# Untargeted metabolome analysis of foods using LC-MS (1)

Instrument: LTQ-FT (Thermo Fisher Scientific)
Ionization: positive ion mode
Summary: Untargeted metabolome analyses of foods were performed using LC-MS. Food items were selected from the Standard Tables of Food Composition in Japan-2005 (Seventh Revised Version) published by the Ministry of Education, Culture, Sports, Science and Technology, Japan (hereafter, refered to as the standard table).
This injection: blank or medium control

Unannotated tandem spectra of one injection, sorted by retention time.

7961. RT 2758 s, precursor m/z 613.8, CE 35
strong (>30%): 382.2 493.0 596.2

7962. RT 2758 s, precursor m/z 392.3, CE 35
strong (>30%): 149.0 166.9 261.4 280.2 343.2 357.5
medium (5-30%): 100.6 142.9 267.3 272.3 278.9 279.6

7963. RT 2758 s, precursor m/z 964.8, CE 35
strong (>30%): 397.7 964.7

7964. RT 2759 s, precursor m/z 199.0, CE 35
strong (>30%): 83.0 97.0 107.0 111.1 158.0 181.1
medium (5-30%): 69.0 72.1 81.0 84.0 93.0 96.0 99.9 101.0 114.3 121.2 122.9 129.1 135.0 142.1 160.9 163.1 164.2 171.0 182.6
weak (<5%): 69.8 122.1 136.9

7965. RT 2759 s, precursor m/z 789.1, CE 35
strong (>30%): 770.7

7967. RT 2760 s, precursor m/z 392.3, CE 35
strong (>30%): 148.9 150.0 167.0 168.1 261.9 304.0 329.3 344.1 375.6
medium (5-30%): 200.9 220.9 259.3 277.1 279.1 295.0 311.4 356.9 364.4

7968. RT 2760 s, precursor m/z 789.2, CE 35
strong (>30%): 228.5 364.7

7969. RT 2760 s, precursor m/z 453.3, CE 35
strong (>30%): 435.5
medium (5-30%): 171.4 229.0 323.4 336.4 407.3 411.9 436.5
weak (<5%): 209.3 279.0 327.4 395.5

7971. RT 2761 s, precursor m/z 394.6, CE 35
strong (>30%): 243.1 272.9 307.5 331.0 353.2 375.9 377.2 393.0
medium (5-30%): 128.9 153.3 168.2 186.9 233.9 249.2 252.9 265.2 293.2 313.3 314.4 350.3 364.2

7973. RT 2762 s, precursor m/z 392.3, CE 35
strong (>30%): 148.9 149.9 166.9 261.8 278.9 279.9 285.2 347.3 350.9 356.5 374.8 376.5
medium (5-30%): 168.0 259.3 287.0 314.5 317.5 323.3 331.1 343.6 353.8 375.4

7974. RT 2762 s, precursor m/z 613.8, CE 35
strong (>30%): 315.6 426.5 568.2

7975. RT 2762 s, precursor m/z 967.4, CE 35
strong (>30%): 735.3 871.6

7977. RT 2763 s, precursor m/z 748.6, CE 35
strong (>30%): 197.0

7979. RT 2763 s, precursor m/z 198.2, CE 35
strong (>30%): 83.0 84.9 92.7 97.1 110.3 114.1 116.0 121.1 125.2 128.1 139.0 157.0 180.2
medium (5-30%): 68.9 78.9 80.9 88.0 94.1 95.0 99.9 107.0 109.1 111.2 134.9 142.1 152.1 178.9

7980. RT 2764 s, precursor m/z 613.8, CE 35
strong (>30%): 595.3 613.9
medium (5-30%): 572.8 593.2

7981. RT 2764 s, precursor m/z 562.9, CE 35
strong (>30%): 175.9 527.4 545.0

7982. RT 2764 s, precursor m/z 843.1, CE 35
strong (>30%): 442.4 522.8 752.7

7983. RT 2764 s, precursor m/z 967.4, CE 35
strong (>30%): 946.7
medium (5-30%): 852.7

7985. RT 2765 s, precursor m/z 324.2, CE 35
strong (>30%): 268.2

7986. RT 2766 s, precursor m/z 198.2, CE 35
strong (>30%): 81.1 82.8 92.9 97.1 106.8 111.0 121.0 128.0 139.1 156.9 177.9 180.1
medium (5-30%): 67.0 69.1 71.1 78.9 85.9 95.0 96.0 99.9 109.3 110.0 112.9 114.1 138.0 143.1 163.2

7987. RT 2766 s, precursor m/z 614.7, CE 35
strong (>30%): 515.3 576.1

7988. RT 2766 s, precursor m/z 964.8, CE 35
strong (>30%): 384.0 531.1 908.1 936.6 942.1 946.8

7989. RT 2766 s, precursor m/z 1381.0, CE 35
strong (>30%): 628.5

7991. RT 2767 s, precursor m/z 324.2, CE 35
strong (>30%): 268.1

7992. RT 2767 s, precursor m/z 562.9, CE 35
strong (>30%): 533.2 544.6
medium (5-30%): 398.9 446.9 497.5 517.1 521.2

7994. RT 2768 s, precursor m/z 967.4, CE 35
strong (>30%): 598.6 680.6 917.5 941.3

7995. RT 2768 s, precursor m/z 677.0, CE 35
strong (>30%): 235.1 533.8 566.8 631.1 644.6
medium (5-30%): 643.6

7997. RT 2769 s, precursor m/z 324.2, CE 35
strong (>30%): 268.2
weak (<5%): 212.2

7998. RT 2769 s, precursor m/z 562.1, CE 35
strong (>30%): 488.0 525.3 543.9

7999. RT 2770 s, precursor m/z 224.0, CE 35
strong (>30%): 183.1 207.3
medium (5-30%): 200.9 205.9
weak (<5%): 181.0 210.3
